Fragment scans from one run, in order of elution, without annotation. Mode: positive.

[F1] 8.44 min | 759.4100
-----
184.073 [341]
241.062 [705]
245.093 [1074]
301.156 [386]
371.198 [644]
401.208 [10000]
402.211 [784]
645.293 [223]
701.357 [3879]
702.361 [648]
-----

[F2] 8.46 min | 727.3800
-----
118.838 [746]
184.074 [2305]
189.019 [850]
245.083 [859]
258.810 [752]
275.226 [775]
350.152 [771]
369.183 [1554]
409.285 [688]
552.863 [747]
613.270 [3625]
669.332 [10000]
-----

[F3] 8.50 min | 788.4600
-----
184.073 [304]
189.031 [226]
241.062 [661]
245.094 [1020]
301.157 [357]
371.197 [516]
401.209 [10000]
701.358 [3052]
-----

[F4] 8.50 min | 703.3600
-----
101.059 [243]
189.031 [2739]
190.035 [925]
191.036 [211]
241.063 [3040]
242.066 [1671]
243.068 [381]
245.094 [5322]
246.097 [3052]
247.099 [692]
301.157 [307]
302.160 [286]
401.209 [6558]
402.212 [10000]
403.215 [4302]
-----

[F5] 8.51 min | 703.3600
-----
188.964 [317]
241.000 [297]
245.002 [435]
246.017 [234]
371.110 [221]
372.144 [259]
401.245 [8081]
402.112 [10000]
403.035 [1436]
646.205 [775]
-----

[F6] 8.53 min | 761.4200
-----
101.105 [679]
131.823 [654]
135.858 [554]
183.944 [799]
184.073 [859]
241.063 [717]
245.093 [1646]
246.099 [1133]
298.013 [698]
395.200 [894]
401.207 [5186]
402.211 [10000]
403.214 [6279]
473.703 [652]
552.086 [731]
703.364 [3135]
742.709 [749]
-----

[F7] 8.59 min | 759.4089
-----
189.032 [338]
241.062 [889]
245.094 [1804]
371.199 [303]
401.209 [10000]
645.290 [315]
701.358 [1420]
-----

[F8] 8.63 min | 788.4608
-----
189.031 [637]
239.012 [200]
241.063 [1271]
241.246 [201]
245.093 [1848]
301.157 [369]
371.198 [264]
401.208 [10000]
519.688 [218]
548.221 [227]
565.100 [271]
701.358 [1129]
712.428 [226]
-----

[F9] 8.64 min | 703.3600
-----
101.060 [242]
189.031 [1919]
190.034 [681]
241.062 [2554]
242.066 [1384]
243.067 [408]
245.094 [4697]
246.097 [2695]
247.099 [683]
301.156 [298]
302.160 [287]
372.202 [204]
401.209 [6519]
402.212 [10000]
403.214 [4685]
703.367 [249]
-----

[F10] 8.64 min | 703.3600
-----
189.013 [301]
241.058 [282]
245.078 [404]
246.090 [233]
371.211 [235]
372.214 [250]
401.266 [7168]
402.217 [10000]
403.188 [3730]
646.305 [590]
647.293 [468]
-----

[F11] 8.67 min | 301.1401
-----
240.231 [282]
301.143 [10000]
-----

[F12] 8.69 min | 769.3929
-----
183.959 [308]
377.367 [235]
504.275 [231]
513.144 [320]
546.345 [246]
547.366 [549]
585.334 [355]
665.317 [271]
666.372 [429]
671.623 [225]
683.600 [341]
684.245 [1175]
685.155 [312]
700.646 [680]
701.288 [10000]
706.033 [320]
708.579 [238]
709.430 [903]
710.438 [766]
711.306 [696]
733.231 [238]
751.428 [723]
-----

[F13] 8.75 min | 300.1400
-----
68.997 [391]
87.995 [604]
89.113 [1680]
94.981 [273]
106.065 [402]
106.994 [346]
112.041 [298]
135.896 [244]
140.103 [441]
143.074 [660]
156.043 [346]
167.098 [533]
167.941 [576]
169.123 [394]
183.140 [273]
199.085 [351]
217.178 [470]
224.970 [1053]
240.078 [1256]
241.069 [1133]
242.075 [557]
244.134 [253]
254.277 [1089]
259.301 [288]
272.273 [466]
282.157 [10000]
283.206 [6894]
-----

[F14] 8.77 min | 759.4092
-----
184.073 [1122]
189.030 [253]
241.062 [1088]
245.094 [1766]
301.155 [413]
371.197 [450]
401.208 [10000]
701.356 [1209]
-----

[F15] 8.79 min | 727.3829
-----
163.989 [1366]
175.128 [1272]
184.073 [5767]
369.183 [6289]
392.831 [1344]
451.546 [1393]
557.210 [3052]
582.708 [1423]
596.188 [1477]
613.270 [8433]
669.330 [10000]
670.331 [1859]
681.668 [1271]
-----

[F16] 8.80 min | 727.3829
-----
546.306 [210]
597.266 [254]
667.451 [687]
669.256 [10000]
707.313 [270]
708.668 [205]
709.431 [330]
-----

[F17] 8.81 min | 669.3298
-----
181.026 [1832]
189.031 [327]
227.047 [316]
245.094 [795]
283.109 [1255]
313.120 [3032]
339.172 [294]
353.188 [279]
369.183 [9761]
383.198 [381]
501.144 [330]
557.206 [5293]
613.268 [10000]
669.331 [4717]
-----

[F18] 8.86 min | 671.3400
-----
181.026 [2089]
182.029 [551]
183.030 [210]
189.031 [357]
227.047 [246]
245.094 [775]
246.097 [450]
283.109 [901]
284.113 [764]
285.115 [256]
313.120 [2106]
314.123 [2158]
315.125 [950]
340.175 [257]
354.191 [241]
369.183 [5391]
370.186 [8345]
371.188 [4214]
384.203 [311]
502.148 [266]
503.148 [230]
557.209 [916]
558.210 [4177]
559.212 [4480]
613.266 [740]
614.272 [7432]
615.275 [10000]
671.339 [6431]
-----

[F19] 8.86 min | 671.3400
-----
369.149 [518]
370.138 [731]
371.143 [330]
558.176 [701]
559.167 [493]
613.365 [1316]
614.287 [10000]
615.179 [8301]
-----

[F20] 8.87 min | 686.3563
-----
236.295 [355]
323.130 [296]
338.274 [266]
357.276 [344]
410.181 [520]
430.190 [513]
431.078 [297]
437.265 [328]
445.178 [1248]
457.265 [254]
459.125 [313]
467.879 [391]
496.318 [314]
528.331 [331]
563.503 [329]
583.485 [515]
597.248 [271]
599.451 [342]
601.294 [320]
604.039 [444]
613.314 [677]
627.543 [264]
628.316 [446]
648.439 [765]
654.755 [440]
667.418 [366]
668.383 [2991]
669.315 [10000]
-----

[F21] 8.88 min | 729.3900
-----
240.151 [241]
353.072 [245]
383.337 [381]
415.244 [252]
433.304 [300]
441.453 [219]
527.057 [276]
528.374 [253]
551.115 [326]
613.293 [637]
614.258 [1722]
631.292 [291]
635.289 [450]
636.901 [277]
644.230 [673]
651.308 [204]
668.243 [227]
669.360 [3889]
670.275 [10000]
671.342 [1066]
699.220 [254]
711.381 [1678]
712.597 [421]
-----

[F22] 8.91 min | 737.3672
-----
128.953 [392]
134.901 [239]
154.806 [228]
181.025 [777]
184.073 [759]
237.728 [291]
245.094 [529]
260.112 [255]
276.223 [248]
283.110 [725]
313.120 [2239]
353.184 [300]
369.182 [6410]
437.205 [359]
501.149 [405]
531.188 [265]
546.257 [381]
556.311 [236]
557.207 [4291]
613.269 [10000]
669.330 [4898]
691.286 [308]
709.320 [750]
-----

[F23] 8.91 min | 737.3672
-----
613.240 [1213]
669.250 [10000]
688.325 [243]
-----

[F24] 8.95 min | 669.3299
-----
181.026 [1816]
189.031 [293]
227.046 [273]
245.094 [809]
283.109 [1074]
313.120 [3035]
339.173 [287]
353.188 [273]
369.182 [10000]
383.198 [341]
501.144 [372]
557.206 [5410]
613.268 [9434]
669.331 [4675]
-----

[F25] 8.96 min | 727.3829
-----
159.059 [518]
297.156 [547]
328.397 [858]
445.230 [3118]
452.480 [208]
490.794 [822]
530.839 [443]
637.282 [691]
641.515 [548]
664.089 [794]
669.320 [10000]
718.098 [870]
720.863 [2054]
-----

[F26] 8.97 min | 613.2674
-----
181.026 [658]
189.031 [462]
227.047 [519]
245.094 [815]
257.057 [217]
283.109 [1321]
297.125 [233]
313.120 [10000]
327.136 [263]
369.182 [2869]
501.143 [811]
557.206 [7905]
613.268 [4016]
-----

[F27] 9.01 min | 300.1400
-----
97.124 [248]
116.017 [1064]
125.024 [424]
126.122 [356]
133.179 [507]
136.997 [1680]
138.108 [464]
149.850 [296]
152.072 [526]
154.126 [1959]
168.009 [1045]
179.193 [1513]
184.093 [287]
186.106 [2125]
208.880 [582]
211.182 [2244]
222.152 [325]
225.121 [1742]
225.935 [347]
240.091 [1841]
242.286 [1827]
254.172 [1666]
255.256 [549]
258.111 [916]
264.249 [2435]
265.009 [1343]
272.254 [2326]
283.297 [10000]
-----

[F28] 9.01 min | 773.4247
-----
102.128 [350]
104.107 [746]
184.073 [1470]
189.032 [490]
241.062 [873]
245.093 [1830]
255.078 [705]
259.108 [1149]
301.158 [270]
315.172 [378]
331.130 [1309]
371.196 [309]
385.215 [421]
387.189 [342]
401.209 [10000]
415.224 [9517]
487.280 [403]
557.226 [242]
651.892 [266]
683.281 [487]
691.313 [2537]
696.613 [208]
715.374 [2825]
-----

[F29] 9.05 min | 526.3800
-----
104.107 [4121]
105.110 [1393]
184.073 [10000]
185.077 [3884]
186.078 [2260]
507.364 [331]
508.366 [1168]
526.377 [2844]
-----

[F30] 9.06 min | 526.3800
-----
183.964 [3381]
184.996 [1261]
185.991 [519]
506.431 [486]
507.324 [9321]
508.285 [10000]
-----

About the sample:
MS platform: LTQ Velos ETD
Preparation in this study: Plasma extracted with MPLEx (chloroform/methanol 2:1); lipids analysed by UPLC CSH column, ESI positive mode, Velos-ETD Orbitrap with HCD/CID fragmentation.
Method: LC-MS/MS lipidomics, positive mode
Run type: pooled QC
Data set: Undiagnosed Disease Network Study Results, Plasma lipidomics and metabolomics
